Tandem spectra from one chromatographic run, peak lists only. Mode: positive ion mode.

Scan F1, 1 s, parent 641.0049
248.972 38
322.900 26
376.700 18
479.983 19
541.994 18
551.226 17
553.680 18
602.027 100
603.136 20
631.014 21

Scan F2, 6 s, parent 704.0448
427.938 5
472.735 5
515.849 4
539.979 5
595.135 5
602.009 4
644.008 100
644.985 13
645.014 14

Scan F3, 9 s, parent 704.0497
84.080 7
407.774 4
509.895 4
531.976 4
602.021 9
643.941 7
644.011 100
645.023 12
657.988 4
685.975 4

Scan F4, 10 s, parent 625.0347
393.970 4
413.978 2
455.987 2
475.993 3
477.991 5
540.006 13
541.009 3
558.015 5
622.030 100
623.033 36

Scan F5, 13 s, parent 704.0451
224.899 6
303.105 7
542.916 6
582.008 6
602.025 17
622.023 14
644.008 100
644.130 6
645.024 9
689.994 6

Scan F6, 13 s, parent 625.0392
393.971 3
413.976 2
455.987 4
475.991 3
477.991 6
540.006 12
541.008 4
558.020 4
622.029 100
623.031 34

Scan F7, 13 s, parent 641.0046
191.077 100
219.076 69
300.899 71
305.065 49
368.032 40
368.890 41
389.023 49
431.014 39
442.103 39
458.868 42

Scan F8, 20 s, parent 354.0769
110.071 14
140.072 5
156.074 9
164.930 35
172.039 14
174.013 100
175.015 7
199.986 6
203.051 56
204.053 11

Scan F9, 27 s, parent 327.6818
84.080 26
110.070 100
129.100 13
136.074 9
156.074 15
157.134 10
169.058 10
209.105 9
227.116 20
244.163 17

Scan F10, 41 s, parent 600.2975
129.102 33
136.061 14
222.122 19
240.133 71
245.079 22
263.084 16
311.207 18
321.190 35
339.203 63
600.301 100

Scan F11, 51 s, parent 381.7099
110.071 23
119.047 16
120.081 40
129.102 28
130.049 15
136.075 100
147.045 17
165.100 28
215.143 25
240.134 24

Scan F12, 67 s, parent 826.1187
146.057 3
188.070 34
189.073 4
205.096 10
274.093 2
622.029 100
623.031 14
624.031 2

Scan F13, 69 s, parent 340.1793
110.070 100
147.074 17
155.092 44
221.101 14
248.112 17
249.098 41
266.122 46
288.108 39
305.133 45
323.145 35

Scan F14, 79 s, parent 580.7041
129.101 19
130.051 19
199.072 12
201.124 100
202.127 21
215.134 19
227.069 14
245.081 19
262.101 42
282.114 14

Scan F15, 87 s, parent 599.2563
136.078 4
137.078 4
178.084 6
188.088 8
203.102 100
204.105 11
207.110 13
249.122 13
313.118 5
333.143 6

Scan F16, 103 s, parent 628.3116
104.052 14
129.101 9
147.112 16
226.155 14
244.165 100
245.169 12
314.117 44
315.121 6
315.203 14
628.313 80

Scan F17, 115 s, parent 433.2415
138.052 14
150.050 3
229.157 3
235.102 6
239.136 21
240.136 3
336.188 48
337.191 5
405.242 4
433.242 100

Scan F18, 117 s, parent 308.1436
84.080 22
129.101 100
177.099 25
181.097 21
194.125 16
195.110 20
205.095 27
209.087 15
222.124 43
240.130 39

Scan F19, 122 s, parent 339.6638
110.073 10
162.048 12
168.090 13
207.085 11
235.081 100
276.104 11
294.130 11
304.096 11
305.089 12
323.114 18

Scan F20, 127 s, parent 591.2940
110.070 39
157.096 40
185.092 40
187.109 56
223.154 78
235.089 49
251.148 37
332.141 100
361.197 50
522.222 25

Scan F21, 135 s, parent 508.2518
110.071 95
209.104 15
213.123 28
227.113 76
310.172 12
391.207 76
419.202 29
437.209 13
490.240 15
508.252 100

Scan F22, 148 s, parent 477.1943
138.054 6
215.139 13
235.066 11
237.120 41
238.123 7
263.062 15
281.074 22
378.127 67
379.128 16
477.197 100

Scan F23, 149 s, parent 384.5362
110.070 100
155.091 45
207.122 23
217.118 20
235.119 37
237.124 18
249.098 34
259.133 30
266.124 78
363.179 36

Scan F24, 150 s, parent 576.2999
110.069 12
155.090 18
217.119 68
235.120 23
266.124 36
314.171 100
315.165 15
363.176 39
428.214 21
500.235 18

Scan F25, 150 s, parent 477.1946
215.142 13
235.070 20
237.119 56
238.121 7
251.080 7
263.065 17
281.076 19
378.127 96
379.130 17
477.197 100

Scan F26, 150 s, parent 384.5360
110.070 100
155.091 65
207.122 28
235.118 43
237.124 22
249.096 29
259.134 31
266.124 72
315.152 21
363.177 37

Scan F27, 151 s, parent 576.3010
110.070 15
155.091 19
217.117 86
235.117 38
266.124 36
314.171 100
315.173 19
363.176 40
428.213 14
500.235 14

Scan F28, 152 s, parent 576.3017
110.070 22
155.092 16
217.118 95
235.118 41
259.134 18
266.124 50
314.171 100
315.170 22
363.177 43
500.235 16

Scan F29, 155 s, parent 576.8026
110.070 17
155.093 14
217.117 76
235.118 26
266.124 35
314.171 100
315.173 16
363.176 36
428.212 18
573.312 14

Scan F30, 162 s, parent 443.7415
110.070 27
166.059 25
207.124 17
217.119 95
235.117 100
266.123 26
276.114 19
314.169 37
363.177 38
391.172 23

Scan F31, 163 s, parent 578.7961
110.070 9
217.117 100
218.121 9
226.119 9
235.118 9
266.123 15
314.170 35
363.180 10
469.206 8
578.798 10

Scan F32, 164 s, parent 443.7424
110.070 27
129.101 29
183.150 21
208.108 23
217.117 72
235.119 100
266.122 19
314.175 25
363.172 34
391.167 18

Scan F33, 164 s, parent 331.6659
110.071 22
176.080 18
187.142 14
219.135 17
221.103 52
249.096 100
250.100 13
278.123 10
306.117 38
307.123 14

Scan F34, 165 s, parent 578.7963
217.118 100
218.122 11
226.118 10
235.118 10
266.125 14
314.169 28
337.149 13
354.176 9
363.178 14
578.788 10

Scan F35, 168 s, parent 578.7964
110.071 14
217.117 100
218.120 12
226.119 14
235.117 22
244.130 13
266.124 11
314.170 47
315.167 9
363.179 22

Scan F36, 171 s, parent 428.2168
110.071 78
197.128 33
217.118 55
235.118 42
266.124 49
269.106 100
302.143 30
363.177 44
380.170 53
397.163 64

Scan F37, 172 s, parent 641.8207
166.062 10
217.118 58
235.119 17
269.105 26
314.171 100
315.173 14
363.175 24
380.174 17
397.165 23
573.314 12

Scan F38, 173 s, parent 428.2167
110.070 79
155.092 30
166.059 35
217.118 41
235.117 42
266.123 66
269.106 100
363.179 34
380.170 50
397.164 56

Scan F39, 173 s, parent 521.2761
129.100 50
133.059 15
199.107 12
201.122 34
217.118 63
229.117 22
231.095 17
245.113 100
259.091 18
443.214 17

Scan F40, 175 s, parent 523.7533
110.070 45
129.101 35
199.108 13
217.117 100
218.119 16
226.117 18
227.113 39
244.091 15
244.129 13
245.113 27

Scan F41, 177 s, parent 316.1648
112.086 12
157.108 7
183.123 27
195.075 10
200.149 32
213.085 22
227.113 13
255.108 14
272.134 100
273.137 13

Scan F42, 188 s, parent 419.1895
116.070 4
129.101 4
182.080 4
209.051 5
244.161 5
292.156 4
305.119 6
306.106 100
307.108 15
419.192 54

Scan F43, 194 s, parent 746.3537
217.133 31
226.154 11
244.165 65
245.167 8
259.074 11
475.201 7
488.283 12
682.357 53
683.361 22
746.355 100

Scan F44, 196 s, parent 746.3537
217.132 44
226.154 14
244.164 59
245.167 8
259.073 11
475.200 11
488.285 14
682.357 57
683.360 17
746.356 100

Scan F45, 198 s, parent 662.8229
110.070 41
203.103 100
231.098 73
245.078 32
253.127 38
326.168 21
346.124 27
475.169 26
622.034 54
662.816 78

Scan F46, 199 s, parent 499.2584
110.069 22
191.080 27
217.117 95
266.124 24
314.170 49
346.151 62
363.177 48
446.212 31
474.209 100
475.211 28

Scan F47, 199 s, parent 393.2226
114.091 10
120.079 12
128.105 100
129.108 11
156.074 9
164.103 8
227.170 9
230.139 33
273.180 30
309.181 15

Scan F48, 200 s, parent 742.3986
284.124 51
369.212 16
383.192 37
397.207 41
468.283 25
496.276 51
497.280 20
595.347 15
643.330 18
742.400 100

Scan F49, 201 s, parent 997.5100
314.172 17
363.181 7
446.215 6
474.211 37
475.214 9
571.268 7
656.355 13
684.348 64
685.347 20
997.513 100

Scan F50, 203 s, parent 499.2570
110.071 21
129.101 26
191.083 26
217.118 85
314.169 48
346.151 36
363.175 42
446.208 20
474.209 100
475.208 28

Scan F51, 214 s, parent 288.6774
110.070 100
111.073 6
116.070 19
138.065 7
178.133 68
179.137 10
206.129 7
223.155 48
224.157 6
251.149 24

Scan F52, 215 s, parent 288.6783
110.070 100
111.072 10
116.069 17
178.133 62
179.135 7
206.126 7
223.154 48
224.157 8
251.150 19
252.151 4

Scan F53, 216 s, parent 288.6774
95.060 3
110.070 100
111.072 6
116.069 18
178.132 54
179.135 7
206.127 6
223.154 47
224.157 6
251.148 17

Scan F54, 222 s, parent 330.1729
120.080 77
141.102 32
143.116 42
169.096 28
171.113 30
217.132 100
218.134 20
225.098 28
245.112 92
246.113 18

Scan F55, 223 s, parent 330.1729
120.079 41
130.047 9
141.103 17
143.116 34
169.095 25
171.110 22
197.100 10
217.133 100
245.113 64
268.165 10

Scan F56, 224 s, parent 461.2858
126.051 8
169.131 22
183.147 10
197.130 10
223.152 8
229.152 11
263.137 100
264.142 19
360.190 54
361.194 14

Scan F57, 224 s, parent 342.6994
84.045 11
86.096 27
140.145 10
197.127 15
213.085 23
215.139 84
229.157 9
230.117 15
243.133 100
244.132 13

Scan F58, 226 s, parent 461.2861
110.071 12
169.134 32
197.130 14
217.131 12
223.154 10
229.156 14
263.140 100
264.139 18
360.192 60
361.194 26

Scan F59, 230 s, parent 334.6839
125.070 19
156.101 49
167.080 53
184.107 25
195.076 23
201.123 100
212.102 43
229.154 31
239.138 19
309.144 23

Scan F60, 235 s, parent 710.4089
199.106 22
215.139 100
272.160 58
280.165 40
326.170 25
393.249 25
439.253 30
478.266 25
496.278 30
710.410 66

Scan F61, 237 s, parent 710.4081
155.080 26
215.137 100
227.103 27
272.158 48
280.165 37
385.244 27
478.268 32
496.278 27
708.382 27
710.409 57

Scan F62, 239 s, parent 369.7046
110.069 70
116.071 55
152.080 100
218.089 37
236.103 63
247.153 51
254.112 56
265.162 35
293.162 48
349.183 35

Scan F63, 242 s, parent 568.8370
129.102 6
198.123 8
213.086 18
226.118 42
230.113 100
231.115 11
243.135 5
339.203 21
468.245 37
469.248 8

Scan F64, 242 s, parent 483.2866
155.081 10
183.147 31
195.112 10
211.145 20
215.139 100
308.196 19
309.198 10
312.194 12
391.234 16
409.245 12

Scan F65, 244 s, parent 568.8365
198.122 7
213.086 17
226.117 33
230.112 100
231.115 13
243.134 9
339.203 21
340.202 6
468.245 30
469.250 7

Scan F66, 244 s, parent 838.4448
183.148 10
230.113 33
245.127 12
252.133 10
337.223 53
365.218 59
594.325 97
595.326 29
609.340 30
838.446 100

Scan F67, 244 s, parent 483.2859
183.148 31
195.114 13
211.144 36
215.138 100
216.142 16
294.183 10
308.196 23
391.233 9
409.248 14
426.277 11

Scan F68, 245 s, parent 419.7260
155.080 100
183.148 69
213.086 34
217.133 67
230.114 83
240.169 27
245.127 38
252.133 38
337.222 42
399.202 18

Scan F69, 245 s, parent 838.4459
183.148 10
230.112 27
245.128 11
337.224 44
365.218 53
366.220 13
594.323 100
595.325 27
609.339 27
838.447 88

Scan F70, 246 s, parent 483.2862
126.053 11
183.148 32
211.144 29
215.137 100
216.143 12
308.196 15
312.190 10
391.231 13
409.244 13
421.281 8

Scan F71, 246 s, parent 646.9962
226.117 49
266.128 44
278.150 49
331.162 62
363.178 33
419.726 36
428.216 100
468.249 32
616.837 34
617.329 33

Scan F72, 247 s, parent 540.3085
155.117 13
183.112 13
183.149 14
200.139 71
211.143 10
215.139 100
308.196 16
391.235 14
409.242 12
537.305 13

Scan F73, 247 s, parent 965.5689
211.143 7
308.202 5
428.219 5
541.296 5
638.350 5
650.389 8
751.435 22
752.438 12
852.483 10
965.568 100

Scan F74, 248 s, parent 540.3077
141.101 12
155.116 19
183.112 14
183.148 17
200.138 72
211.143 15
215.138 100
308.194 17
391.234 11
409.242 13

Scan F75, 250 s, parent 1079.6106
308.195 13
409.243 8
636.372 9
638.353 23
764.427 9
852.484 86
853.486 35
865.477 29
866.479 13
1079.611 100

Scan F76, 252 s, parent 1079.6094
228.134 11
308.194 16
409.245 13
638.353 29
852.484 96
853.488 38
854.488 12
865.475 32
866.479 16
1079.612 100

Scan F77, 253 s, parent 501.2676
127.086 23
136.074 100
155.080 35
169.132 76
181.095 55
197.126 40
215.139 95
272.159 30
292.128 54
421.167 17

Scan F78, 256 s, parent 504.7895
197.126 17
198.123 20
213.086 27
215.137 12
226.117 61
230.113 100
325.187 25
339.201 39
438.265 13
468.244 37

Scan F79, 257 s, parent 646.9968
120.080 38
195.112 27
226.119 38
266.124 32
278.148 32
296.161 31
331.163 51
419.719 29
428.214 100
536.245 51

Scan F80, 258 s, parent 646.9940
226.118 52
235.115 36
266.124 46
278.152 40
323.171 39
331.159 69
363.171 38
419.717 46
428.215 100
536.252 65

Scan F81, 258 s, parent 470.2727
112.085 7
127.086 7
155.082 27
197.124 10
215.137 11
217.135 15
229.152 100
336.200 9
342.200 10
439.285 8

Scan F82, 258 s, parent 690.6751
120.080 37
226.118 35
229.153 35
269.107 37
278.150 41
323.173 33
331.160 75
397.166 30
428.213 100
429.215 35

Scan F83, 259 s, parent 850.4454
201.136 25
229.133 21
230.113 37
257.129 49
411.200 24
593.344 27
594.347 14
621.339 54
622.346 19
850.449 100

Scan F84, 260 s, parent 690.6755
217.132 32
226.119 35
229.154 39
269.104 32
323.167 29
331.161 56
397.160 27
428.212 100
429.212 31
682.352 25

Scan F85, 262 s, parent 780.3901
229.153 4
326.204 2
329.183 3
341.183 3
356.213 2
552.276 2
635.329 2
681.323 16
682.328 6
780.391 100

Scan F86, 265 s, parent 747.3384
129.101 4
147.110 7
226.153 13
244.164 100
245.167 11
329.117 7
357.110 32
358.113 7
504.181 5
747.336 99

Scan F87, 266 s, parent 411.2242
127.086 16
155.080 17
169.133 100
170.136 15
195.076 18
197.127 32
213.087 17
215.138 45
241.079 14
367.231 21

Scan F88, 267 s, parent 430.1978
287.161 18
310.160 52
310.209 13
310.663 15
316.140 45
380.661 100
381.161 47
381.668 18
423.192 23
430.195 39

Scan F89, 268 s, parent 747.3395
129.102 12
183.148 7
226.154 14
229.150 12
244.164 77
245.171 7
357.108 25
391.239 7
488.282 7
747.337 100

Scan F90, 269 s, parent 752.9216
215.137 100
216.142 11
226.118 28
316.185 11
340.160 45
453.245 36
537.299 10
635.346 14
638.349 21
653.358 26

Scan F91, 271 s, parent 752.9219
215.138 100
216.142 13
226.118 26
316.186 10
340.162 46
425.251 13
453.244 31
635.350 15
638.346 20
653.361 27

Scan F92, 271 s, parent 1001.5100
230.111 7
337.221 7
365.217 14
594.326 26
595.326 6
741.398 5
744.403 4
772.404 10
984.491 4
1001.513 100

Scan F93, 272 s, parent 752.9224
215.139 100
216.142 13
226.119 28
316.186 12
340.161 41
425.252 14
453.246 37
635.353 14
638.352 22
653.363 27

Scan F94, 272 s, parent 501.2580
136.074 30
155.080 32
173.127 62
183.150 38
215.138 66
226.117 27
230.112 100
233.128 29
252.132 30
340.160 34

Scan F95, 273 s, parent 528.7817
127.086 27
155.080 42
186.122 9
201.124 6
219.134 6
229.154 100
230.155 8
245.128 7
284.127 22
397.207 8

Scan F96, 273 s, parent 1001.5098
230.115 8
261.124 6
337.223 9
365.218 10
594.328 24
595.326 10
741.399 9
744.408 5
772.409 13
1001.512 100

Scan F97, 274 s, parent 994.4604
233.127 28
261.122 64
358.134 28
376.186 100
489.272 25
505.203 29
618.289 67
619.276 61
879.394 25
994.454 50

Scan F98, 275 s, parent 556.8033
171.150 42
199.109 51
217.080 35
217.131 34
227.101 70
229.152 43
263.141 71
342.182 56
360.194 100
455.265 60

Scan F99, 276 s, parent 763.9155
173.125 28
215.138 100
226.118 65
244.128 25
340.161 65
357.211 89
453.241 31
553.339 27
663.859 41
664.357 37

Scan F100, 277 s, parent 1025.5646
455.265 10
583.324 30
584.328 10
653.400 9
781.458 44
782.462 18
827.429 100
828.431 44
829.434 12
1025.567 80

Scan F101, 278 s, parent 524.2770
171.148 76
199.142 17
217.133 28
245.115 87
342.181 32
376.684 45
425.208 100
425.708 28
455.265 29
508.242 26

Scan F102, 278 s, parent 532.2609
127.085 22
155.079 29
229.151 73
368.674 21
396.208 49
396.709 33
419.210 27
433.192 31
467.733 20
532.259 100

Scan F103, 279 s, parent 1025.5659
455.265 11
583.324 33
584.327 10
653.402 9
781.461 42
782.464 18
827.430 100
828.434 42
829.435 11
1025.562 62

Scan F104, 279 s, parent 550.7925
136.075 30
155.081 30
183.148 26
213.086 21
217.133 20
230.112 100
235.142 20
252.132 20
337.222 47
365.218 26

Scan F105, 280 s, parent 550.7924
136.074 25
155.081 26
183.148 25
213.086 20
217.133 24
230.113 100
235.143 23
245.127 19
337.223 46
365.218 23

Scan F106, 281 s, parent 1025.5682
342.181 9
455.265 10
583.324 38
584.328 10
781.462 47
782.464 19
827.432 100
828.436 42
829.441 11
1025.564 68

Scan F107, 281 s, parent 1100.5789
230.112 13
337.220 15
365.216 28
594.325 88
595.328 27
609.340 13
838.448 31
839.449 13
871.476 16
1100.582 100

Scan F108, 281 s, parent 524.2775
171.148 72
217.134 50
229.156 39
245.115 100
342.180 32
376.687 25
425.213 62
425.711 34
455.272 27
508.240 28

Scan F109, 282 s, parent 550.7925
136.075 32
155.081 36
183.149 28
213.086 23
217.133 25
230.113 100
235.144 22
245.126 20
337.222 45
365.217 25

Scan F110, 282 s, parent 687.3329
167.081 10
212.102 23
217.081 28
229.154 100
230.157 13
288.119 8
309.144 9
440.249 17
534.221 20
535.221 7

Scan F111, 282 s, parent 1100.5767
230.114 13
337.223 14
365.219 29
594.325 77
595.327 22
609.341 10
838.445 29
839.445 12
871.473 13
1100.579 100

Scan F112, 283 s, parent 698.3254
183.148 8
189.086 12
212.101 18
217.081 39
229.155 100
230.157 10
288.119 9
309.147 7
440.255 13
534.223 15

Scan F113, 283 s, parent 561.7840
136.075 88
155.080 32
183.148 30
217.132 70
230.111 100
235.144 47
245.129 20
263.138 21
337.222 27
365.217 20

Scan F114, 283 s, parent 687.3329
167.080 12
189.086 8
212.102 21
217.081 23
229.154 100
230.156 14
288.117 8
309.147 8
440.252 15
534.218 23

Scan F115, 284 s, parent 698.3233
171.075 10
189.087 12
212.099 15
217.081 36
229.154 100
230.157 15
440.252 17
462.231 11
534.222 13
555.266 10

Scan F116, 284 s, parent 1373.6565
212.102 16
229.156 33
440.249 75
441.254 22
534.223 16
821.336 18
916.409 22
934.423 68
935.415 39
1373.659 100

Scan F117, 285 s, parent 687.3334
167.079 12
185.092 10
212.103 19
217.081 29
229.154 100
230.157 10
309.144 7
440.251 8
516.207 7
534.217 24

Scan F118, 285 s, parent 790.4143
155.080 10
229.154 61
233.131 13
261.123 18
286.177 29
383.228 94
384.231 24
408.193 12
530.298 13
790.414 100

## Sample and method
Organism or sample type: Staphylococcus aureus
Acquired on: impact
Time: 1.5 h
Medium: RPMI + 10% LB
Strain: LAC
Method: positive polarity, MS2
Dataset: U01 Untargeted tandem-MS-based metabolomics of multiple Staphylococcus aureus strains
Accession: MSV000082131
